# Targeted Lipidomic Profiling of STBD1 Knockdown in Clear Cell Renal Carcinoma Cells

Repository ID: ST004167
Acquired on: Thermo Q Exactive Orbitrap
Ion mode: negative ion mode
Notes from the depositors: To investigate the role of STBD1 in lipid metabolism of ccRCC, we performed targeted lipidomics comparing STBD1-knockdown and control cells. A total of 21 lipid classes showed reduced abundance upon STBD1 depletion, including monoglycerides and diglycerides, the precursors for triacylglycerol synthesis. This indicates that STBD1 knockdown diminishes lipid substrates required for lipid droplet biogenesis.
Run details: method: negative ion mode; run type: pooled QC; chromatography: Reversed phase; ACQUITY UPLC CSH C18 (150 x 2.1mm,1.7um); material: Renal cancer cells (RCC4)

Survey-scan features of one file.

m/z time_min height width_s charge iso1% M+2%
839.5057 7.13 3.1e4 16 1 65 -
885.4948 7.13 2.4e4 18 - - -
969.4947 7.13 2.3e4 16 - - -
983.4591 7.13 2.0e4 8 - - -
832.5141 7.16 8.2e4 15 - - -
680.4137 7.16 2.6e4 7 - - -
650.4035 7.16 1.8e4 8 - - -
846.5902 7.16 1.5e4 24 - - -
816.5015 7.18 1.2e5 16 1 46 18
793.5030 7.18 3.7e4 12 - - -
952.4755 7.18 3.4e4 15 1 42 -
1013.4898 7.18 3.3e4 6 - - -
758.5393 7.18 3.0e4 15 - - -
734.4773 7.18 2.5e4 8 - - -
215.0922 7.18 2.2e4 21 - - -
1051.4440 7.18 2.1e4 10 - - -
225.1129 7.18 1.9e4 23 - - -
203.0598 7.18 1.8e4 23 - - -
1087.4959 7.21 1.4e5 8 1 45 -
941.4926 7.21 9.4e4 8 1 43 42
1155.4831 7.21 8.5e4 10 1 43 -
884.4910 7.21 7.2e4 16 - - -
732.4827 7.21 6.8e4 15 - - -
1131.1281 7.21 5.4e4 11 - - -
918.5479 7.21 5.3e4 8 - - -
1223.4697 7.21 4.8e4 8 - - -
1081.4785 7.21 4.1e4 6 1 58 -
1003.4921 7.21 4.0e4 6 - - -
1291.4594 7.21 3.2e4 7 - - -
248.9866 7.21 2.7e4 6 - - -
1145.4542 7.21 2.6e4 8 - - -
213.1492 7.21 2.3e4 13 - - -
1118.4256 7.21 2.2e4 6 - - -
279.8568 7.21 2.2e4 85 - - -
385.9392 7.21 1.9e4 24 - - -
874.4600 7.21 1.5e4 15 - - -
798.5320 7.24 1.1e5 15 1 42 -
797.5338 7.24 8.6e4 39 - - -
552.4637 7.24 7.8e4 7 - - -
1077.4649 7.24 5.8e4 8 - - -
